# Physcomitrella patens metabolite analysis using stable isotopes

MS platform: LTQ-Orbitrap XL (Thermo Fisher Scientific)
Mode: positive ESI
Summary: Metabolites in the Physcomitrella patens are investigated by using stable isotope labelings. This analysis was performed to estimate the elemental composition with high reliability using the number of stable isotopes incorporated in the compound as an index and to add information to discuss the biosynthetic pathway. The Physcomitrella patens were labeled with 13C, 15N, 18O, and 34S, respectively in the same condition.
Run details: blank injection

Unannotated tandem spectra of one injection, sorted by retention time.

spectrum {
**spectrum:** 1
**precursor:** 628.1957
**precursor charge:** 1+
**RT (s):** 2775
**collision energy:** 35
n|ProductMz|RA
1|370.984|999
2|610.162|415
3|355.112|411
4|444.876|356
5|223.120|168
6|592.396|163
7|207.217|140
8|597.346|107
9|375.329|103
10|609.390|100
11|514.141|96
12|269.120|90
13|575.255|90
14|497.442|84
15|453.238|83
16|538.147|80
17|429.193|79
18|592.999|76
19|560.800|73
20|611.241|68
21|345.260|67
22|452.245|66
}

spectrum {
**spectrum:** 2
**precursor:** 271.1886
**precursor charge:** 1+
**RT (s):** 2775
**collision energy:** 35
n|ProductMz|RA
1|253.188|999
2|269.124|106
3|235.281|93
4|212.986|80
5|225.029|67
6|122.890|60
7|171.208|51
8|250.119|49
}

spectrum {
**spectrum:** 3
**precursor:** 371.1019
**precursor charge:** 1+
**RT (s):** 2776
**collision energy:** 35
n|ProductMz|RA
1|355.051|999
2|353.348|43
}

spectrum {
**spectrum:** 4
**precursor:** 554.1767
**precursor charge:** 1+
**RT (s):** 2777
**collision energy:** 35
n|ProductMz|RA
1|370.955|999
2|536.345|259
3|535.190|250
4|518.701|159
5|509.469|53
6|534.162|45
7|537.238|44
}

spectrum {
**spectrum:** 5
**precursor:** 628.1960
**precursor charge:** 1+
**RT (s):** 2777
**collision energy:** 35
n|ProductMz|RA
1|371.102|999
2|592.722|745
3|445.002|718
4|610.233|633
5|609.063|516
6|354.986|404
7|222.983|378
8|207.121|377
9|546.505|349
10|389.244|341
11|564.659|321
12|565.282|267
13|522.977|246
14|582.252|227
15|419.361|205
16|579.271|202
17|547.301|193
18|596.650|183
19|524.871|182
20|267.100|169
21|470.204|156
22|411.397|150
}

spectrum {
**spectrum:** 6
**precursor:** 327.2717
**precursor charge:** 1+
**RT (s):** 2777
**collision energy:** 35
n|ProductMz|RA
1|309.247|999
2|249.167|84
3|227.200|50
4|250.810|48
5|213.210|46
6|281.123|44
7|285.828|43
}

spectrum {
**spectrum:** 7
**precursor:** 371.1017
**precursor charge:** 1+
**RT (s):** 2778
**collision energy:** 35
n|ProductMz|RA
1|355.069|999
2|353.390|43
}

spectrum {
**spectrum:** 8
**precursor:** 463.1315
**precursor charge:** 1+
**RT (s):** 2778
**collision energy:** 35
n|ProductMz|RA
1|445.199|999
2|444.372|712
3|405.144|427
4|207.135|250
5|445.995|234
6|417.285|232
7|421.517|212
8|439.754|210
9|427.272|205
10|399.251|195
11|297.102|191
12|194.135|185
13|211.247|164
14|394.472|163
15|277.316|161
16|403.140|161
17|425.167|145
18|271.146|144
19|316.053|131
20|290.807|131
21|248.969|128
22|157.022|110
}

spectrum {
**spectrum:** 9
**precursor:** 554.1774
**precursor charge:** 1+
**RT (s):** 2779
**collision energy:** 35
n|ProductMz|RA
1|370.949|999
2|536.077|282
3|519.040|178
4|535.124|132
5|517.956|77
6|537.027|68
7|491.240|51
8|534.171|51
9|508.058|43
}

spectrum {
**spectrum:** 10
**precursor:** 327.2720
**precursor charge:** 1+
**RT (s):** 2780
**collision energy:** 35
n|ProductMz|RA
1|309.305|999
2|291.195|96
3|249.150|86
4|227.142|54
5|213.228|47
6|285.943|45
7|233.200|42
}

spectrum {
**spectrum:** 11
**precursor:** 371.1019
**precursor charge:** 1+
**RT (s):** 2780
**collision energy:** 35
n|ProductMz|RA
1|355.009|999
}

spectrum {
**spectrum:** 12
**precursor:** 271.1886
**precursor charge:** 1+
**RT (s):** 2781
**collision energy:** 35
n|ProductMz|RA
1|253.149|999
2|225.076|205
3|211.122|163
4|235.209|151
5|125.080|78
6|217.166|74
7|242.912|66
8|254.030|55
9|269.227|43
}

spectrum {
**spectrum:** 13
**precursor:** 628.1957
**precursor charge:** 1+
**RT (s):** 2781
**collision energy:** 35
n|ProductMz|RA
1|370.983|999
2|610.142|377
3|223.162|334
4|355.074|305
5|592.471|241
6|444.899|171
7|564.027|157
8|555.902|105
9|611.188|105
10|543.181|97
11|546.169|92
12|547.507|92
13|393.469|90
14|207.192|88
15|374.217|87
16|495.373|79
17|565.127|73
18|583.275|66
19|559.410|66
20|264.962|64
21|444.041|58
22|475.787|56
}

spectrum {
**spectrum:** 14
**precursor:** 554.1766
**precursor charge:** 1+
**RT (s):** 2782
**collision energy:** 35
n|ProductMz|RA
1|370.923|999
2|535.454|189
3|536.351|188
4|518.853|166
}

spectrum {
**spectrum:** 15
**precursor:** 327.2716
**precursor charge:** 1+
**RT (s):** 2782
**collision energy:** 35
n|ProductMz|RA
1|309.215|999
2|249.158|103
3|291.277|58
4|227.208|54
5|213.105|50
6|143.188|47
}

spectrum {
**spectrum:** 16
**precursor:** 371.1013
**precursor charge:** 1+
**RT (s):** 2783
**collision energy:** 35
n|ProductMz|RA
1|355.061|999
}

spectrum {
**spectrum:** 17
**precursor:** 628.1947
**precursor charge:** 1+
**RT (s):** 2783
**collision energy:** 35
n|ProductMz|RA
1|371.076|999
2|444.796|692
3|355.206|480
4|592.496|350
5|223.079|289
6|375.299|237
7|267.233|221
8|207.127|215
9|429.165|175
10|610.568|172
11|609.945|149
12|609.206|143
13|466.160|139
14|570.368|118
15|506.699|108
16|591.518|94
17|618.822|84
18|528.441|84
19|569.437|80
20|489.020|80
21|510.147|79
22|415.367|74
}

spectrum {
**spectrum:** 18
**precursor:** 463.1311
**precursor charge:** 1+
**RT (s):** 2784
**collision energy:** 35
n|ProductMz|RA
1|445.045|999
2|426.830|196
3|192.810|158
4|417.037|118
5|370.706|105
6|403.447|97
7|421.957|97
8|381.021|94
9|405.313|93
10|386.680|89
11|445.815|86
12|210.003|64
13|389.072|64
14|149.037|59
15|336.779|59
16|417.811|57
17|399.388|56
18|400.282|55
19|349.368|54
20|340.910|53
21|291.080|52
22|247.035|49
}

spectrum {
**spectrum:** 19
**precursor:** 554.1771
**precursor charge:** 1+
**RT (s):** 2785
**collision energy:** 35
n|ProductMz|RA
1|370.969|999
2|536.079|297
3|518.758|202
4|534.923|169
5|537.175|61
6|491.263|43
7|507.047|41
}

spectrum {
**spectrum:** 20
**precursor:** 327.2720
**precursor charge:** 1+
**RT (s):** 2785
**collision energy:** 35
n|ProductMz|RA
1|309.234|999
2|249.249|96
3|213.201|64
4|227.270|61
5|251.000|58
6|281.262|46
}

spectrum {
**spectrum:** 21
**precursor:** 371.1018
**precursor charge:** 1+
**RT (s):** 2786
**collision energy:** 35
n|ProductMz|RA
1|355.139|999
}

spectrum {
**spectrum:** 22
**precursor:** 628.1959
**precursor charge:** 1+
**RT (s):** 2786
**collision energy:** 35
n|ProductMz|RA
1|370.987|999
2|444.849|616
3|355.070|522
4|592.299|414
5|610.548|269
6|593.107|264
7|207.014|235
8|223.139|198
9|582.197|197
10|565.292|193
11|564.463|130
12|609.542|120
13|267.075|111
14|352.994|110
15|567.715|102
16|575.337|102
17|417.085|95
18|390.954|92
19|386.415|88
20|375.066|85
21|574.187|85
22|583.009|84
}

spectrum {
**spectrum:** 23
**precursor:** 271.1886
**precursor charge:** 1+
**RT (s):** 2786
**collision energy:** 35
n|ProductMz|RA
1|253.174|999
2|250.749|185
3|211.180|157
4|269.160|120
5|235.131|111
6|225.176|94
7|171.089|94
8|255.221|92
9|229.151|80
10|243.146|78
11|133.048|57
12|165.204|57
13|254.038|52
14|185.006|45
15|225.922|43
16|215.185|41
17|197.061|40
}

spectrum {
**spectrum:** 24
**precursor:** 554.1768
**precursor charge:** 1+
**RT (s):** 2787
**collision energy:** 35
n|ProductMz|RA
1|371.085|999
2|536.325|293
3|518.747|241
4|535.428|113
5|534.698|104
6|537.131|44
}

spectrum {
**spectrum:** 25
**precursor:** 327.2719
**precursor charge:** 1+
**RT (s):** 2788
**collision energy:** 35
n|ProductMz|RA
1|309.214|999
2|249.202|99
3|291.260|56
4|281.257|55
5|129.096|53
6|227.083|47
7|215.094|41
}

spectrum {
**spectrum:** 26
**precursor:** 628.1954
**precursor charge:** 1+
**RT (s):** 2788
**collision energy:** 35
n|ProductMz|RA
1|370.902|999
2|355.174|658
3|610.275|623
4|223.190|533
5|207.030|342
6|609.293|312
7|444.907|233
8|266.931|212
9|592.839|206
10|611.323|173
11|375.288|169
12|604.535|151
13|582.586|142
14|581.059|138
15|546.511|118
16|392.346|108
17|363.060|107
18|529.044|106
19|437.263|106
20|598.125|99
21|190.933|96
22|314.130|93
}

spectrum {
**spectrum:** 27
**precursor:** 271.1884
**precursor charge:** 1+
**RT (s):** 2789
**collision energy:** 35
n|ProductMz|RA
1|253.204|999
2|235.251|137
3|211.103|111
4|268.986|85
5|209.191|84
6|250.739|83
7|213.094|80
8|249.955|78
9|147.133|74
10|89.036|67
11|133.103|67
12|230.031|61
13|159.065|45
14|121.011|41
15|193.158|40
}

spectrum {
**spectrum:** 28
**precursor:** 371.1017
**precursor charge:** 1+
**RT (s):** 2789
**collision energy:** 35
n|ProductMz|RA
1|355.087|999
}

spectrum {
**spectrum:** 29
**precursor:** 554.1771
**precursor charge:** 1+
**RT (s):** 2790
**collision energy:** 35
n|ProductMz|RA
1|370.988|999
2|536.320|274
3|535.161|139
4|518.949|134
}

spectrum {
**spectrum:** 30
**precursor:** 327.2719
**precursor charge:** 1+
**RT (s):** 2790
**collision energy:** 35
n|ProductMz|RA
1|309.215|999
2|249.315|59
3|213.141|52
}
